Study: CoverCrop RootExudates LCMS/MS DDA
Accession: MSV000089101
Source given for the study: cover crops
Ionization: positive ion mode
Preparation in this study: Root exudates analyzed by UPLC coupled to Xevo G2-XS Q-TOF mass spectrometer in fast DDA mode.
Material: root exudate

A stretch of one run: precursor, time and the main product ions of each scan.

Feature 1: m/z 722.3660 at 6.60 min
# Product m/z|RelativeIntensity [%]
146.0620|4.6
207.0653|2.8
222.1859|1.9
240.2044|1.3
268.1891|2.3
268.2032|1.9
274.1198|12.6
275.1194|1.1
292.1302|3.1
292.1404|1.1
293.1159|3.1
310.1361|2.2
310.1502|1.8
393.1481|1.6
410.1733|2.1
438.1745|1.5
455.1935|100.0
456.1973|19.8
704.3669|1.1
705.3668|1.6

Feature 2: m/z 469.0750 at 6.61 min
# Product m/z|RelativeIntensity [%]
114.0919|12.7
149.0237|9.0
149.0328|1.5
155.1289|1.7
160.1152|1.9
187.0008|100.0
188.0056|3.2
189.0565|3.6
193.0512|1.8
196.1628|1.4
196.1694|3.6
196.1781|1.7
205.0544|2.1
207.0661|17.8
219.0775|2.0
220.1820|1.5
223.0727|1.5
234.1391|1.7
265.1096|30.2
266.1107|4.7
266.2142|2.7
273.0990|2.3
279.2076|1.6
305.1018|3.3
335.1187|2.8
341.2452|2.3
379.3056|1.8
391.3419|2.4
397.3148|2.0
451.0870|1.5
451.1040|4.3
451.1191|4.2
451.2862|1.4
451.3094|1.7
452.1066|3.1
452.2870|2.1

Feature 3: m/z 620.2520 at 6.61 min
# Product m/z|RelativeIntensity [%]
149.0242|31.4
207.0670|100.0
265.1037|36.9
265.1164|41.8
544.2181|18.0

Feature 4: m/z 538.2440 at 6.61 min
# Product m/z|RelativeIntensity [%]
83.0826|2.5
83.0871|4.6
87.0664|1.6
97.0621|1.0
100.1127|100.0
101.1134|4.0
101.1196|3.5
114.0955|1.0
146.0938|1.0
149.0236|3.7
150.0247|1.0
166.1360|2.0
207.0674|8.1
208.0717|2.4
208.1362|1.5
227.1370|1.4
239.1027|1.6
240.1801|1.0
242.1258|1.2
265.1118|6.5
305.1003|1.7
306.1071|2.2
393.1693|1.3
420.1388|1.3
424.7096|1.1
432.2083|2.0
456.1905|1.1
457.2173|1.3
458.1649|1.5
478.2359|1.4
489.3494|4.2
496.2804|1.4
520.2675|1.2
521.3300|1.1
522.2933|1.6
530.7871|1.3

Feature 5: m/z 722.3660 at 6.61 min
# Product m/z|RelativeIntensity [%]
146.0596|3.8
207.0660|2.7
222.1865|1.3
240.1988|2.2
250.1796|1.0
268.1936|4.0
274.1181|11.3
274.1312|5.5
275.1222|1.3
290.1153|1.0
292.1295|4.0
293.1081|1.2
293.1191|2.7
310.1430|3.6
395.2355|2.4
410.1709|1.5
455.1942|100.0
456.1978|16.1
704.3886|1.0
705.3688|1.6

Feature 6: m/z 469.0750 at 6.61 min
# Product m/z|RelativeIntensity [%]
100.1151|2.0
114.0938|17.5
132.1036|2.1
149.0174|1.7
149.0263|8.2
187.0008|100.0
188.0014|4.2
188.0152|6.6
189.0566|3.5
196.1697|5.5
207.0658|18.8
207.0806|2.9
208.0694|1.8
209.1642|1.5
215.0548|4.2
237.0805|1.8
245.1107|1.6
265.1070|34.8
266.1006|1.5
266.1125|7.4
273.0953|2.5
277.0841|2.0
289.1366|1.6
293.2314|1.7
305.0999|3.1
309.2611|1.8
379.2987|3.5
388.2022|1.7
391.2556|1.8
397.2474|2.8
397.3127|4.4
425.2150|1.5
433.1568|2.4
451.1008|12.3
451.2198|3.4
452.1082|2.0

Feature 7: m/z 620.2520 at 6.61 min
# Product m/z|RelativeIntensity [%]
89.0637|14.8
131.0608|13.1
149.0208|12.1
149.0309|12.6
157.0481|10.7
207.0654|100.0
265.1011|42.9
265.1128|36.8
409.1573|11.0
544.2220|18.0
587.1790|13.2

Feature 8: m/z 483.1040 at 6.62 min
# Product m/z|RelativeIntensity [%]
149.0226|17.0
149.0317|3.6
150.0248|1.5
171.0067|8.7
172.1353|1.8
189.0529|1.4
193.0511|1.7
206.1258|1.2
207.0671|35.5
208.0716|3.8
229.0481|100.0
230.0530|7.2
265.1106|1.3
277.0652|2.3
295.1190|6.8
317.1011|2.5
389.1062|2.0
402.1805|1.1

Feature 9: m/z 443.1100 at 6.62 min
# Product m/z|RelativeIntensity [%]
121.0305|3.7
133.0292|1.2
149.0241|100.0
150.0262|4.2
150.0335|1.8
166.1253|3.4
189.0564|21.5
190.0598|2.8
193.0516|28.8
194.0527|1.8
207.0606|1.1
215.0643|1.4
233.0858|3.2
270.1215|2.0
297.0395|14.6
298.0402|2.2
341.0677|52.1
342.0727|6.9
362.1645|1.1
385.0940|11.6
386.1010|3.6

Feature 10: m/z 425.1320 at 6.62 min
# Product m/z|RelativeIntensity [%]
81.0755|7.3
114.0911|27.0
114.1022|5.4
114.1345|4.5
121.1097|6.0
135.0811|4.5
149.0202|6.8
149.0308|13.4
172.1150|4.8
213.1990|6.2
215.0503|8.0
215.0614|8.8
219.1000|100.0
220.1053|11.5
247.0593|40.0
253.0927|6.8
273.1889|4.5
305.1022|18.2
323.1581|5.1
325.2007|5.6
335.1521|5.2
338.7247|6.8
343.2010|10.7
343.2196|5.2
344.2251|12.1
354.1456|6.0
366.3333|6.9
367.1147|56.8
367.1311|22.2
368.1258|10.8
380.2391|5.3
382.2581|6.0
398.2374|4.6
407.2498|5.4
408.3143|9.2
411.9451|9.2

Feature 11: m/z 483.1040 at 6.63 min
# Product m/z|RelativeIntensity [%]
121.0274|1.4
135.0822|1.0
149.0242|20.6
171.0055|9.9
172.0121|1.1
172.1328|2.2
189.0557|3.1
193.0590|1.6
207.0659|41.4
208.0698|3.0
229.0481|100.0
230.0517|7.9
247.1004|1.0
251.0878|1.1
252.1082|1.2
265.1112|1.6
277.0696|3.3
295.1131|5.6
295.1257|4.9
317.1050|4.2
402.1316|1.2

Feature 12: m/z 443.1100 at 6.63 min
# Product m/z|RelativeIntensity [%]
121.0295|5.0
143.0496|1.0
149.0242|100.0
150.0298|6.4
166.1254|2.6
171.0526|1.4
189.0555|22.2
190.0598|2.0
193.0501|23.7
194.0505|1.7
194.0611|1.9
207.0661|2.0
233.0830|4.4
270.1127|1.5
297.0414|12.0
325.0764|1.4
341.0672|53.1
342.0681|9.2
342.0930|1.0
362.1433|1.0
385.0906|11.5
386.0929|2.3
397.2205|1.1
399.1189|1.0
425.2769|2.0

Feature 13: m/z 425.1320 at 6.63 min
# Product m/z|RelativeIntensity [%]
95.0924|4.3
112.1111|2.7
114.0929|5.1
123.0451|5.0
128.0291|2.9
131.0495|3.9
135.0883|2.9
149.0243|20.6
173.0732|3.0
189.0185|4.2
196.1695|3.9
213.1970|4.0
215.0549|16.6
219.1007|100.0
220.1038|11.3
229.0674|2.8
247.0606|27.7
271.2169|2.8
277.0774|4.5
279.2045|3.4
285.2015|3.7
289.1168|3.0
305.0952|3.5
319.2129|6.3
322.2468|2.7
326.1818|2.9
342.1610|3.6
343.2112|4.2
344.1991|2.7
352.1457|2.7
367.1163|87.6
368.1140|19.9
368.1374|3.5
407.2447|2.8
407.2702|2.7
407.3005|3.5

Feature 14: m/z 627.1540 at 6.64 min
# Product m/z|RelativeIntensity [%]
149.0253|6.6
171.0064|2.7
207.0657|16.2
229.0475|100.0
230.0500|5.1
230.0628|2.0
265.1087|33.9
266.1146|2.1
305.0994|2.0
375.1053|1.8
403.1024|6.2
413.1231|9.4
421.1128|2.4
421.1512|2.5
453.1192|5.5
479.1518|1.8

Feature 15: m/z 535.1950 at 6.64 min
# Product m/z|RelativeIntensity [%]
114.0566|16.8
149.0207|55.9
187.0973|19.9
207.0650|100.0
207.0758|26.2
209.0735|30.8
211.0516|27.4
224.2004|21.6
225.0751|17.8
229.0474|16.9
265.1115|66.8
267.1248|30.8
289.0445|44.5
335.0442|51.5
335.0624|19.8
337.2056|19.5
342.1219|17.8
361.1761|18.1
376.2193|19.4
401.1200|21.6
405.2088|18.8
417.1183|27.9
417.1371|86.4
418.1333|32.5
424.2384|18.1
425.1695|20.9
425.2302|24.0
454.2440|29.1
492.3051|25.0
493.7940|19.9
494.2739|17.1
499.2093|67.5
499.2403|28.1
517.1531|17.8
518.2455|26.7
525.1412|20.2

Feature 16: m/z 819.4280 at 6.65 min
# Product m/z|RelativeIntensity [%]
116.0730|1.9
222.1844|1.5
268.1931|1.1
274.1187|5.2
275.1241|1.1
292.1295|1.8
389.1823|2.0
390.1669|2.3
413.2425|2.0
437.1842|28.1
438.1848|6.8
507.2251|1.1
552.2449|100.0
553.2495|29.9
686.3583|1.6
704.3648|5.5
705.3495|1.1
705.3849|1.9
801.4250|3.6
801.4501|1.0
802.4219|1.7
802.4475|1.2
819.4322|13.6

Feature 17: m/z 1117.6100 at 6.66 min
# Product m/z|RelativeIntensity [%]
121.1059|1.2
129.0585|1.5
147.0656|2.7
157.0488|1.7
175.0603|13.2
193.0716|29.5
194.0793|2.0
203.1804|1.3
203.1882|1.3
207.1744|2.3
217.1978|2.3
305.0862|1.1
365.3382|1.6
405.3544|9.7
406.3551|3.8
423.3626|100.0
424.3691|23.3
425.3753|2.3
441.3762|5.8
442.3856|4.4
581.3851|19.2
582.3883|6.9
587.4314|2.5
588.4479|1.2
599.3961|16.5
600.4006|5.4
617.3977|3.6
617.4236|3.9
617.4529|1.1
618.4146|3.0
633.4413|2.3
779.4802|1.3
791.4554|1.5
971.5166|5.0
971.5431|4.2
972.5338|3.6

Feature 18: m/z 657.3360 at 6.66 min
# Product m/z|RelativeIntensity [%]
120.0814|38.1
120.0919|4.9
121.0790|2.4
121.0930|1.7
146.0607|29.7
155.1446|2.6
177.1073|2.0
184.1678|2.6
184.1781|4.8
203.0833|3.5
207.0737|3.5
208.0959|4.3
212.1664|39.7
213.1682|8.5
229.0549|1.6
237.0795|4.0
247.1074|8.8
247.1234|4.0
265.1186|100.0
266.1201|8.6
282.1147|3.5
313.1091|1.4
331.2399|6.4
357.2112|1.7
357.2247|3.1
374.1562|1.8
393.2405|1.5
413.7999|1.7
425.0901|1.7
458.2758|1.5
459.2722|1.5
476.2783|14.9
477.2804|3.5
547.1927|1.7
623.2253|1.6
639.3448|1.6

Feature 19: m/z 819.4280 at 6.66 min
# Product m/z|RelativeIntensity [%]
274.1184|5.4
275.1205|1.6
279.1323|1.1
292.1321|1.0
389.1862|1.1
390.1680|1.3
395.2375|1.1
407.1952|1.6
413.2397|1.7
437.1829|26.5
438.1888|6.7
552.2477|100.0
553.2504|25.5
704.3654|4.9
705.3800|1.3
801.4258|2.1
802.4028|2.8
819.4308|13.5

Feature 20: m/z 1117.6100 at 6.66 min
# Product m/z|RelativeIntensity [%]
147.0732|1.0
157.0539|1.5
175.0601|13.6
193.0724|28.4
203.1564|1.8
217.1917|1.4
309.1154|1.4
339.0905|1.4
365.3232|2.6
405.3520|14.7
406.3577|3.5
423.3645|100.0
424.3690|21.9
441.3754|7.6
442.3753|2.2
581.3736|8.6
581.3914|19.8
582.3889|3.2
599.3966|13.9
599.4175|4.4
600.3979|3.6
600.4242|1.9
617.4129|8.4
618.4068|1.5
621.8245|1.0
763.4745|1.1
791.4567|1.2
971.5327|4.3
972.5204|3.1
972.5441|1.0
1117.6176|2.0

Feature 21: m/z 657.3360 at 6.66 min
# Product m/z|RelativeIntensity [%]
120.0827|38.6
121.0820|3.5
146.0574|11.4
146.0666|10.3
149.0219|4.8
182.0883|2.6
184.1702|2.7
196.1330|3.6
207.0622|4.4
207.0715|7.9
208.1028|3.5
212.1685|39.7
213.1653|2.5
219.1162|2.8
237.0756|2.6
247.1049|5.6
247.1148|5.8
261.1203|4.6
265.1181|100.0
266.1181|7.5
266.1312|4.2
331.2411|4.3
331.2534|3.7
357.2097|6.2
357.2221|2.7
387.7112|2.6
417.7272|3.9
453.1364|2.6
458.2618|4.3
476.2711|8.9
476.2844|3.7
500.5670|3.6
556.2152|3.1
623.2230|2.8
640.2545|2.7
640.3693|2.9

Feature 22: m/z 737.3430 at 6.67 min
# Product m/z|RelativeIntensity [%]
131.0502|24.1
131.0587|4.5
133.0617|15.0
207.0611|4.5
216.1413|51.5
217.1401|7.1
244.1344|87.6
245.1360|10.2
251.1042|4.3
265.1132|3.8
289.1504|6.3
289.1627|8.5
316.1664|8.5
317.1520|20.9
318.1567|4.8
334.1758|12.9
344.1614|10.3
355.2055|6.8
362.1720|100.0
363.1706|12.7
363.1879|6.8
383.1568|6.4
414.1312|3.0
449.2047|3.9
476.2010|4.1
476.2190|3.4
477.2075|6.1
494.2266|59.5
495.2231|10.6
495.2446|4.8
546.2736|4.8
577.3018|3.7
605.2999|12.9
606.2969|5.7
720.3424|3.5
737.3445|24.7

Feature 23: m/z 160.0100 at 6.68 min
# Product m/z|RelativeIntensity [%]
51.0225|12.8
72.0446|8.4
76.0262|18.3
76.0338|5.8
77.0401|100.0
78.0422|8.5
78.0468|5.6
79.0563|10.1
91.0530|9.3
102.0369|43.4
103.0388|7.2
104.0273|18.6
104.0523|11.7
105.0332|52.0
105.0404|13.8
105.0697|12.2
106.0478|7.4
115.0554|84.5
115.0687|18.8
116.0597|17.5
116.0773|5.4
117.0622|5.4
117.0715|17.1
118.0662|7.2
120.0906|10.5
128.0582|25.1
128.0640|68.1
129.0683|13.8
130.0628|12.8
131.0746|14.4
133.0215|9.9
133.0304|44.9
142.0746|13.6
144.0838|7.6
144.0915|7.3
145.0875|7.4

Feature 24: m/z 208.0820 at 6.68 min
# Product m/z|RelativeIntensity [%]
77.0384|4.5
84.9593|3.5
121.0286|6.6
122.0340|5.1
149.0221|2.9
150.0254|3.2
152.0584|8.6
152.0668|7.4
153.0707|4.0
165.0693|24.6
165.0791|11.0
166.0739|7.0
191.0691|3.1
191.0829|5.1
192.0795|12.2
193.0891|100.0
194.0854|4.6
194.0958|11.0
206.0958|7.0

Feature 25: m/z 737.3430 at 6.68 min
# Product m/z|RelativeIntensity [%]
131.0476|21.2
131.0539|9.8
132.1128|7.8
133.0580|23.9
133.0892|11.1
149.0267|8.6
207.0593|9.9
207.0687|7.1
208.0717|7.1
216.1389|82.9
217.1479|16.6
244.1339|100.0
244.1494|14.2
245.1312|8.3
265.1042|12.2
281.1039|11.7
289.1570|11.2
289.1689|10.6
317.1562|10.0
334.1721|14.2
344.1569|10.2
355.2057|8.1
362.1705|95.2
363.1646|9.7
363.1826|10.1
407.1135|34.2
413.1283|17.7
476.2229|8.9
477.2046|8.9
494.2310|66.0
515.1583|9.9
546.2785|7.0
605.3149|10.7
719.3464|9.0
721.3630|8.7
737.3487|58.4

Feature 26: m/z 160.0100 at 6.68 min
# Product m/z|RelativeIntensity [%]
65.0360|10.0
72.0476|9.7
75.0150|5.8
77.0407|71.7
89.0400|8.3
91.0576|31.2
103.0562|9.7
104.0282|29.5
104.0594|6.7
105.0330|30.9
105.0408|23.5
105.0701|17.6
106.0341|9.0
106.0766|11.8
107.0502|6.7
115.0562|100.0
115.0665|29.3
116.0536|9.7
116.0675|9.5
117.0590|5.8
117.0730|9.7
119.0833|13.0
127.0605|6.5
128.0603|63.6
128.0684|34.5
129.0740|10.2
130.0715|21.4
131.0497|15.1
132.0425|11.1
132.0843|8.3
133.0294|9.5
143.0499|9.0
144.0807|9.7
145.0729|11.1
145.0943|12.0
158.1080|12.3

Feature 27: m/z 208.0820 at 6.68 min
# Product m/z|RelativeIntensity [%]
77.0377|6.5
79.0570|5.2
84.9604|5.3
121.0235|4.5
121.0289|8.6
122.0300|3.2
122.0377|6.7
149.0253|7.6
150.0224|6.5
150.0301|4.4
152.0639|16.3
165.0682|23.8
165.0749|8.0
166.0778|7.5
166.0865|3.1
167.0829|7.9
180.0791|2.8
190.0786|3.5
191.0703|2.8
191.0764|5.7
192.0834|25.1
193.0908|100.0
194.0815|5.7
194.0952|12.8
206.0976|8.5

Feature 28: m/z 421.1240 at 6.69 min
# Product m/z|RelativeIntensity [%]
99.0103|2.1
115.0558|1.3
121.0313|3.0
129.0560|1.5
149.0236|100.0
150.0269|5.5
157.0491|4.8
189.0566|34.5
190.0627|4.8
207.0663|75.5
208.0643|1.8
208.0737|5.2
215.0972|1.3
247.0997|5.1
247.1396|1.1
256.2083|1.7
265.1087|45.3
266.1125|6.0
277.0743|12.5
305.0663|2.8
310.2382|1.5
335.1172|1.4
363.1101|1.1

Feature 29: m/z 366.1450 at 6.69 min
# Product m/z|RelativeIntensity [%]
91.0531|12.6
94.0765|9.5
95.0500|10.9
105.0350|9.1
110.0723|97.9
112.0831|13.2
117.0680|21.3
118.0638|14.6
133.0618|11.9
135.0827|20.5
136.0774|14.7
146.0583|20.4
147.0558|9.9
147.1176|9.9
156.0780|100.0
157.0819|15.8
161.0627|58.1
182.1576|15.5
189.0589|17.4
200.1214|9.1
203.0879|10.2
210.1615|10.0
240.1196|9.3
245.0931|14.9
247.0928|26.9
247.1048|17.7
247.1185|13.5
248.0965|9.8
265.0916|8.9
268.1575|14.6
276.2674|10.4
280.1694|13.0
284.2194|13.6
308.2780|10.6
334.2495|31.5
349.1612|12.7

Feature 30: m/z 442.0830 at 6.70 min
# Product m/z|RelativeIntensity [%]
59.0487|25.5
81.0694|17.6
83.0869|11.2
112.1169|9.8
115.0744|9.3
117.0919|100.0
125.0986|11.6
134.0968|11.8
146.0589|19.3
149.0217|49.0
149.0293|19.6
171.1214|9.5
175.1293|19.2
175.1384|25.5
192.9602|14.5
195.1421|14.3
203.0824|12.6
209.0994|11.2
233.1279|10.2
236.9373|28.0
236.9496|19.7
251.1932|24.9
258.0206|10.9
260.1723|9.5
282.1260|10.2
293.1036|10.2
300.1808|10.4
309.2184|10.6
319.0183|10.2
333.1903|12.6
342.1326|11.2
382.2991|9.7
385.0959|9.5
397.1636|22.0
424.2029|9.7
424.2536|10.8

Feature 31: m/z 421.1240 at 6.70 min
# Product m/z|RelativeIntensity [%]
87.0474|1.1
99.0086|3.7
112.1153|3.2
115.0561|1.3
121.0298|1.1
121.1034|1.1
149.0236|100.0
150.0278|4.8
157.0512|5.2
189.0554|34.0
190.0598|4.8
191.0652|1.7
191.0788|1.4
207.0657|87.5
208.0708|6.5
211.1484|1.8
215.0899|1.1
229.1959|1.5
247.0257|1.6
247.0991|6.4
256.2044|2.9
257.0845|1.1
265.1081|47.2
266.1129|6.9
277.0711|11.2
277.0914|1.1
278.0753|1.2
301.1539|1.1
303.1795|1.1
305.0606|2.4
310.2382|4.2
311.2421|1.6
335.1070|1.1
338.2428|1.1
386.2401|1.1
404.3047|1.2

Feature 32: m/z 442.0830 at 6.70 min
# Product m/z|RelativeIntensity [%]
59.0492|26.4
59.0550|8.9
99.0802|7.4
109.1012|8.9
112.1142|17.2
116.0864|10.6
117.0911|100.0
129.0678|8.3
130.0497|7.4
143.0997|7.1
147.0812|16.5
147.0873|13.2
149.0201|10.9
149.0280|17.3
150.1052|13.2
167.1056|8.7
175.1299|26.5
209.0455|13.2
220.1309|8.1
236.9373|9.1
236.9511|7.4
255.1156|6.8
260.1466|8.0
260.2113|9.5
274.0359|6.8
275.0222|7.4
319.0212|9.1
320.1737|8.0
326.1434|8.0
338.1807|10.6
342.2139|7.9
360.2276|9.1
389.8239|12.1
396.2110|8.6
424.2491|7.0
424.2947|10.4

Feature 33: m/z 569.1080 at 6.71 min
# Product m/z|RelativeIntensity [%]
149.0245|12.1
171.0061|5.3
179.0343|1.8
189.0575|1.1
207.0665|35.9
208.0684|2.7
229.0478|100.0
230.0525|6.9
247.0976|2.6
265.1079|9.3
355.0825|6.0
356.0822|1.0
363.0737|2.1
395.0746|5.1
396.0826|1.1
403.1006|2.6
413.1236|27.7
414.1279|4.5
435.1064|14.3
436.1100|3.5
453.1179|18.5
454.1198|2.2
523.1215|5.2
524.1279|1.2

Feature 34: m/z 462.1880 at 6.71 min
# Product m/z|RelativeIntensity [%]
98.0249|68.7
98.0986|11.6
116.0346|11.7
121.0287|7.7
126.0946|3.9
133.0298|7.2
149.0237|100.0
150.0304|5.0
156.0700|4.1
170.1183|13.2
174.0745|4.2
174.0836|4.1
175.0419|6.5
180.1026|41.6
189.0549|83.6
190.0557|3.6
190.0660|3.9
191.0653|3.9
198.1131|12.7
206.0796|4.6
207.0674|85.7
208.0685|4.0
230.1145|10.1
230.1255|11.2
238.1553|3.5
247.0960|54.6
248.1041|6.9
256.1568|16.6
265.1049|9.8
265.1146|4.0
288.1593|10.4
304.0873|6.4
305.0722|4.8
363.1096|32.8
390.2480|4.1
401.3470|3.6

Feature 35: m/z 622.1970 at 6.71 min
# Product m/z|RelativeIntensity [%]
121.0326|1.2
149.0244|12.8
157.0509|3.4
207.0654|100.0
208.0687|6.8
247.1006|1.4
265.1078|54.4
266.1122|6.1
335.1101|1.8
363.1052|1.5
381.1217|2.3
413.1178|1.4
413.1352|1.1
421.1446|1.6
587.1771|6.8
588.1794|1.1

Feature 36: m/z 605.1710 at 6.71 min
# Product m/z|RelativeIntensity [%]
149.0239|23.5
150.0287|1.0
157.0488|1.8
207.0658|100.0
208.0698|10.2
265.1082|30.5
266.1128|3.8
277.0692|1.1
335.1144|1.1
413.1241|2.2
587.1735|1.5

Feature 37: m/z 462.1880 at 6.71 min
# Product m/z|RelativeIntensity [%]
83.0848|3.9
88.0418|4.1
98.0243|75.0
98.0987|9.8
100.0381|3.4
116.0336|8.1
116.0418|3.7
133.0291|6.4
149.0241|91.0
150.0300|4.0
156.0643|4.8
170.1179|16.0
175.0387|7.7
180.1021|37.2
180.1098|18.5
181.1056|4.4
189.0565|100.0
190.0574|8.0
198.1136|10.5
207.0660|89.2
208.0716|5.0
230.1183|24.1
233.0825|6.0
238.1449|6.6
247.0979|73.2
248.0994|5.7
256.1578|20.3
265.1051|7.5
277.0754|4.5
288.1579|10.8
288.1758|4.4
304.0841|6.9
305.0643|3.8
363.1092|20.8
380.1324|5.6
390.2542|5.6

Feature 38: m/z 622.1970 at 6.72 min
# Product m/z|RelativeIntensity [%]
149.0246|15.4
150.0276|1.4
157.0499|3.8
189.0562|1.2
207.0660|100.0
208.0707|8.8
247.0958|1.2
265.1079|57.6
266.1141|6.1
277.0758|1.5
363.1140|1.4
413.1234|1.8
587.1810|6.2
588.1779|1.3

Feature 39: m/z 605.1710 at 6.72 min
# Product m/z|RelativeIntensity [%]
121.0290|1.3
149.0234|24.5
149.0317|6.4
150.0281|1.4
157.0490|1.9
189.0547|1.9
207.0656|100.0
208.0705|8.3
247.0914|1.1
265.1081|38.2
266.1107|5.1
277.0709|1.7
335.1249|1.0
413.1235|2.0
587.1730|3.7

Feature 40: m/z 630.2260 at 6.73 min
# Product m/z|RelativeIntensity [%]
144.0858|10.0
149.0195|10.1
149.0280|15.7
157.0512|32.0
189.0505|15.0
207.0668|55.0
208.0685|15.3
208.0809|8.5
209.0746|8.2
215.0838|7.9
215.0964|14.7
229.0436|17.3
230.0581|22.7
231.0517|18.4
247.0966|11.6
265.1094|76.1
266.1204|17.5
267.1154|10.3
356.0834|18.4
357.0913|12.9
363.1108|27.7
413.1168|22.3
413.1331|24.2
414.1278|100.0
415.1288|91.5
415.1538|12.8
416.1464|9.5
421.1463|22.7
421.1688|9.8
439.1772|9.2
501.1826|7.4
548.1627|10.3
561.7573|8.4
612.2496|8.3
612.4174|7.4
613.3361|7.9
